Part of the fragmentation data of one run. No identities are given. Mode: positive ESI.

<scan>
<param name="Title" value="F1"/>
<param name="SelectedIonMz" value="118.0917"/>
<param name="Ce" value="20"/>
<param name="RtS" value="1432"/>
<mzs>118.091</mzs>
<intensities>100</intensities>
</scan>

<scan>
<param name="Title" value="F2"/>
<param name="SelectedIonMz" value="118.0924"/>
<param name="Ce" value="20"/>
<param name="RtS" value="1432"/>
<mzs>118.090</mzs>
<intensities>100</intensities>
</scan>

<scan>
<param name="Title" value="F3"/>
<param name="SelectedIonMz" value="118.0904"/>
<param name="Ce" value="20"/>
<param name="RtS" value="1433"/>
<mzs>118.091</mzs>
<intensities>100</intensities>
</scan>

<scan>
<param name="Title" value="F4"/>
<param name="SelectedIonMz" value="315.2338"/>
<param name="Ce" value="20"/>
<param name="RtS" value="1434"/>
<mzs>193.127</mzs>
<intensities>100</intensities>
</scan>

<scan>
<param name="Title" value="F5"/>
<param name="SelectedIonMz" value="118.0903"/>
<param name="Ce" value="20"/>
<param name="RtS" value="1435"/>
<mzs>118.091</mzs>
<intensities>100</intensities>
</scan>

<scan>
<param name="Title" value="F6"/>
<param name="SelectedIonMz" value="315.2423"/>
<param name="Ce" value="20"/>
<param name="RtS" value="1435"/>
<mzs>315.237</mzs>
<intensities>100</intensities>
</scan>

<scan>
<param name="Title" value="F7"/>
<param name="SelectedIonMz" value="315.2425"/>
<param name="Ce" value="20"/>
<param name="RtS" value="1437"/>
<mzs>315.240</mzs>
<intensities>100</intensities>
</scan>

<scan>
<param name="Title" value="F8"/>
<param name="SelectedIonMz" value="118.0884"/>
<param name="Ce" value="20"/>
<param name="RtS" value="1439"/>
<mzs>118.091</mzs>
<intensities>100</intensities>
</scan>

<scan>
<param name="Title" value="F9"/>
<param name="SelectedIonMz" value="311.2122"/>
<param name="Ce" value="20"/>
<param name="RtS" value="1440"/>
<mzs>311.208</mzs>
<intensities>100</intensities>
</scan>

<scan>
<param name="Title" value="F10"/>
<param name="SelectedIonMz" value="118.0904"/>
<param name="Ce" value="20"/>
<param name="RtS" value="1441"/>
<mzs>118.090</mzs>
<intensities>100</intensities>
</scan>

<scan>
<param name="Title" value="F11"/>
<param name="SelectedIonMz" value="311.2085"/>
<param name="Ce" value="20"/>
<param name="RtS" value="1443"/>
<mzs>311.207</mzs>
<intensities>100</intensities>
</scan>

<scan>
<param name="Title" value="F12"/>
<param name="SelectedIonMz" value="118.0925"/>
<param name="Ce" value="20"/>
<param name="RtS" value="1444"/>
<mzs>118.091</mzs>
<intensities>100</intensities>
</scan>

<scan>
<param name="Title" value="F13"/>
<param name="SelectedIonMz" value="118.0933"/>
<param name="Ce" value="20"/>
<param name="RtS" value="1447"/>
<mzs>118.090</mzs>
<intensities>100</intensities>
</scan>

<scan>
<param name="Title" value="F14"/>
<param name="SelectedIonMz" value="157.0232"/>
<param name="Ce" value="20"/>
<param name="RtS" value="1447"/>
<mzs>98.979</mzs>
<intensities>100</intensities>
</scan>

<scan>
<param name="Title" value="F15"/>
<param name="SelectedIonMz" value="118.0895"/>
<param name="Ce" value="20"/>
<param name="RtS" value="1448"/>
<mzs>118.091</mzs>
<intensities>100</intensities>
</scan>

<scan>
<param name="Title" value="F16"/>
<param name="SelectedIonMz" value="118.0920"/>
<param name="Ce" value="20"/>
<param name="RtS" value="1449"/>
<mzs>118.091</mzs>
<intensities>100</intensities>
</scan>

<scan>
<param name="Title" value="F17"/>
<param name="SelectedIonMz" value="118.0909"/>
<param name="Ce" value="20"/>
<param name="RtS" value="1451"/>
<mzs>118.090</mzs>
<intensities>100</intensities>
</scan>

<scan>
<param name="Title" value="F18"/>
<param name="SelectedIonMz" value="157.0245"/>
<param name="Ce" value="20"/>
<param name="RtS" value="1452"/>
<mzs>98.979 116.990</mzs>
<intensities>100 73</intensities>
</scan>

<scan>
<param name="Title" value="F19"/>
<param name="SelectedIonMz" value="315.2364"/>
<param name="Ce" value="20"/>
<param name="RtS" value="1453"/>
<mzs>315.240</mzs>
<intensities>100</intensities>
</scan>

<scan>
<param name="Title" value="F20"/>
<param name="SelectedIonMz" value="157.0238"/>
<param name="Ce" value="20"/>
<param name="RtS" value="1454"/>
<mzs>98.978 116.990</mzs>
<intensities>100 63</intensities>
</scan>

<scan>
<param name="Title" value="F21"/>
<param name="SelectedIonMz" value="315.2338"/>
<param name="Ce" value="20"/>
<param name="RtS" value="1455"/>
<mzs>315.237</mzs>
<intensities>100</intensities>
</scan>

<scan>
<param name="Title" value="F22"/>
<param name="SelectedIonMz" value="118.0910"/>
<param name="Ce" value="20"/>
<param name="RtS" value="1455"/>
<mzs>118.090</mzs>
<intensities>100</intensities>
</scan>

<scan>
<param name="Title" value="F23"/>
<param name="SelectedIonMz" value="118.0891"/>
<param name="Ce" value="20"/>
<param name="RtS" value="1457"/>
<mzs>118.091</mzs>
<intensities>100</intensities>
</scan>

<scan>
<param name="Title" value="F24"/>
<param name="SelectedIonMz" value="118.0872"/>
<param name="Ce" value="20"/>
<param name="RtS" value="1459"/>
<mzs>118.090</mzs>
<intensities>100</intensities>
</scan>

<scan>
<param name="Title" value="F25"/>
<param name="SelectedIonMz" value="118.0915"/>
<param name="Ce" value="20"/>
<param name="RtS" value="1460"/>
<mzs>118.091</mzs>
<intensities>100</intensities>
</scan>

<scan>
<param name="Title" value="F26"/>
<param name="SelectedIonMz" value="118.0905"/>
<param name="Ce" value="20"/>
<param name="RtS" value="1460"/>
<mzs>118.090</mzs>
<intensities>100</intensities>
</scan>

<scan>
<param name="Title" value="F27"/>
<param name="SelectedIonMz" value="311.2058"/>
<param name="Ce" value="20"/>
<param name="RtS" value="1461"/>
<mzs>311.207</mzs>
<intensities>100</intensities>
</scan>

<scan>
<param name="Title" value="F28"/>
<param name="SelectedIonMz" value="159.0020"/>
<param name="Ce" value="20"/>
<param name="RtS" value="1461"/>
<mzs>98.980</mzs>
<intensities>100</intensities>
</scan>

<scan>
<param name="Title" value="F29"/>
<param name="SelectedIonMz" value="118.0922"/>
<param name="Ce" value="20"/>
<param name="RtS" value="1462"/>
<mzs>118.091</mzs>
<intensities>100</intensities>
</scan>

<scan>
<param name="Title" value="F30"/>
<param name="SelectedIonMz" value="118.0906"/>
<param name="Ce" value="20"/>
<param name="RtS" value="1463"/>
<mzs>118.091</mzs>
<intensities>100</intensities>
</scan>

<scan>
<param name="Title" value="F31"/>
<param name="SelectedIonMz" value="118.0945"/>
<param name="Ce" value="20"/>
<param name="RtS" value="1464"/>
<mzs>118.091</mzs>
<intensities>100</intensities>
</scan>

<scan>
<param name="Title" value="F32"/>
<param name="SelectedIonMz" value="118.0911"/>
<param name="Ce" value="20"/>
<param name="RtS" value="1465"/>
<mzs>118.091</mzs>
<intensities>100</intensities>
</scan>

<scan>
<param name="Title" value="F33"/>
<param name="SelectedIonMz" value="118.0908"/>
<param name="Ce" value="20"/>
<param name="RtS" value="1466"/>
<mzs>118.091</mzs>
<intensities>100</intensities>
</scan>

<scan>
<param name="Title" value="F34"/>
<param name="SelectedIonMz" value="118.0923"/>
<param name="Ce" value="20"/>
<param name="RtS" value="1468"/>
<mzs>118.089</mzs>
<intensities>100</intensities>
</scan>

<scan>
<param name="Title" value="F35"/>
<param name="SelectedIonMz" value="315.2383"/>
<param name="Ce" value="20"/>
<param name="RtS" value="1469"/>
<mzs>315.238</mzs>
<intensities>100</intensities>
</scan>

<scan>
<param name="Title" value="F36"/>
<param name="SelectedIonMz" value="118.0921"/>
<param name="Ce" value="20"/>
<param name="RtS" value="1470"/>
<mzs>118.090</mzs>
<intensities>100</intensities>
</scan>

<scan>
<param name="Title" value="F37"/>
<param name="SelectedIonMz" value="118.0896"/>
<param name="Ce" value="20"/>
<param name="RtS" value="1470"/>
<mzs>118.091</mzs>
<intensities>100</intensities>
</scan>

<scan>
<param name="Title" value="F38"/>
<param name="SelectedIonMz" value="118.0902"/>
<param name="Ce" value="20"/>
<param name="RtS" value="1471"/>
<mzs>118.091</mzs>
<intensities>100</intensities>
</scan>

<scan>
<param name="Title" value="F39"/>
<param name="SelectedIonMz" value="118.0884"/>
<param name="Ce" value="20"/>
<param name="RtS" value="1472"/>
<mzs>118.090</mzs>
<intensities>100</intensities>
</scan>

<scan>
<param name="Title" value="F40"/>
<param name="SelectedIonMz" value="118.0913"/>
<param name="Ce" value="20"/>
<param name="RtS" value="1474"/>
<mzs>118.090</mzs>
<intensities>100</intensities>
</scan>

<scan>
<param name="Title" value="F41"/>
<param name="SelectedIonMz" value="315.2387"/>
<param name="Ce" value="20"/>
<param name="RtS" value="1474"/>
<mzs>315.238</mzs>
<intensities>100</intensities>
</scan>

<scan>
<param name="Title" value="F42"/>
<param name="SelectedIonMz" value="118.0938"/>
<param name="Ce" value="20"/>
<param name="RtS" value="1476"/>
<mzs>118.090</mzs>
<intensities>100</intensities>
</scan>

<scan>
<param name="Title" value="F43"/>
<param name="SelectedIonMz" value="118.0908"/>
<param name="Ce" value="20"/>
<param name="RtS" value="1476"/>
<mzs>118.091</mzs>
<intensities>100</intensities>
</scan>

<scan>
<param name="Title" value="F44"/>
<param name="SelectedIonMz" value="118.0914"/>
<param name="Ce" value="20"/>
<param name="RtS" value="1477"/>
<mzs>118.091</mzs>
<intensities>100</intensities>
</scan>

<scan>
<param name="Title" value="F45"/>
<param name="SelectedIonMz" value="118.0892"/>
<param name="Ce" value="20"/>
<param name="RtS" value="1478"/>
<mzs>118.090</mzs>
<intensities>100</intensities>
</scan>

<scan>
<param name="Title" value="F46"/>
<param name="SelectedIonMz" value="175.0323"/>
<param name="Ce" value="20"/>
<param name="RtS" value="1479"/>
<mzs>118.090</mzs>
<intensities>100</intensities>
</scan>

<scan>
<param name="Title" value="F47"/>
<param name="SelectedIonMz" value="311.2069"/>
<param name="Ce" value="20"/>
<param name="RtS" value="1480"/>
<mzs>311.209</mzs>
<intensities>100</intensities>
</scan>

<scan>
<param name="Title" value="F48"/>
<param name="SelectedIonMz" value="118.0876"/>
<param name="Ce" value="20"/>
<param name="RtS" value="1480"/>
<mzs>118.091</mzs>
<intensities>100</intensities>
</scan>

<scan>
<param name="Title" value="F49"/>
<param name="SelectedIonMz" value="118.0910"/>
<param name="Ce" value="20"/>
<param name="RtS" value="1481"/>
<mzs>118.091</mzs>
<intensities>100</intensities>
</scan>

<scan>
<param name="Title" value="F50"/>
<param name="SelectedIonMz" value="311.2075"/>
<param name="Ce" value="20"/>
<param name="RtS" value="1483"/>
<mzs>311.207</mzs>
<intensities>100</intensities>
</scan>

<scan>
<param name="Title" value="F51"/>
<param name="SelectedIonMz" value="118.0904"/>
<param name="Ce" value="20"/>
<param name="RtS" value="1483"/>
<mzs>118.091</mzs>
<intensities>100</intensities>
</scan>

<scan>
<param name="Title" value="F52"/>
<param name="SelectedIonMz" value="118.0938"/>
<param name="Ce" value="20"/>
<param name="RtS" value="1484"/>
<mzs>118.091</mzs>
<intensities>100</intensities>
</scan>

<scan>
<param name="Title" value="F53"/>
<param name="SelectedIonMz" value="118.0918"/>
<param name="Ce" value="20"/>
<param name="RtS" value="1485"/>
<mzs>118.092</mzs>
<intensities>100</intensities>
</scan>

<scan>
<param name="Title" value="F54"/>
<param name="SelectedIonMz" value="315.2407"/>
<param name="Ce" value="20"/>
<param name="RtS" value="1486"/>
<mzs>315.239</mzs>
<intensities>100</intensities>
</scan>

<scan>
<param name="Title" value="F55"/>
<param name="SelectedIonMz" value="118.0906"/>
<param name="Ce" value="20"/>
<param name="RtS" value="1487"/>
<mzs>118.092</mzs>
<intensities>100</intensities>
</scan>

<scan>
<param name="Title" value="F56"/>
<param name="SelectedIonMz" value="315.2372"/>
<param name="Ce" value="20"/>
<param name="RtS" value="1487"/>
<mzs>315.239</mzs>
<intensities>100</intensities>
</scan>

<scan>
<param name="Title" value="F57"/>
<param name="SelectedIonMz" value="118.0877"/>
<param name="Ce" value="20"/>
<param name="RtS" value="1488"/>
<mzs>118.091</mzs>
<intensities>100</intensities>
</scan>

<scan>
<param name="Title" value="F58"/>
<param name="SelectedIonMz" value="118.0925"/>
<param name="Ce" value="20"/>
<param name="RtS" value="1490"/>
<mzs>118.090</mzs>
<intensities>100</intensities>
</scan>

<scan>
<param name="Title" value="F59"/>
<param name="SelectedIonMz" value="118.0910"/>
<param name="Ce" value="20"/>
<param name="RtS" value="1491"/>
<mzs>118.090</mzs>
<intensities>100</intensities>
</scan>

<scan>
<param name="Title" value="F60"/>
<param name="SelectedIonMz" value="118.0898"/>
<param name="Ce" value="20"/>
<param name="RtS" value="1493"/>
<mzs>118.090</mzs>
<intensities>100</intensities>
</scan>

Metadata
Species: Homo sapiens
Acquired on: Bruker Impact II QqTOF
Study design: Serum metabolomics of adults with NAFLD-related cirrhosis, grouped as compensated or decompensated at baseline. The study asks whether serum metabolic signatures support gut microbial signatures of hepatic decompensation.
Run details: material: serum; clinical group: compensated NAFLD-related cirrhosis; method: HILIC; SeQuant ZIC-pHILIC Column; Bruker Impact II QqTOF; chromatography: HILIC; SeQuant ZIC-pHILIC Column
Project: Cirrhosis-related metabolomics study
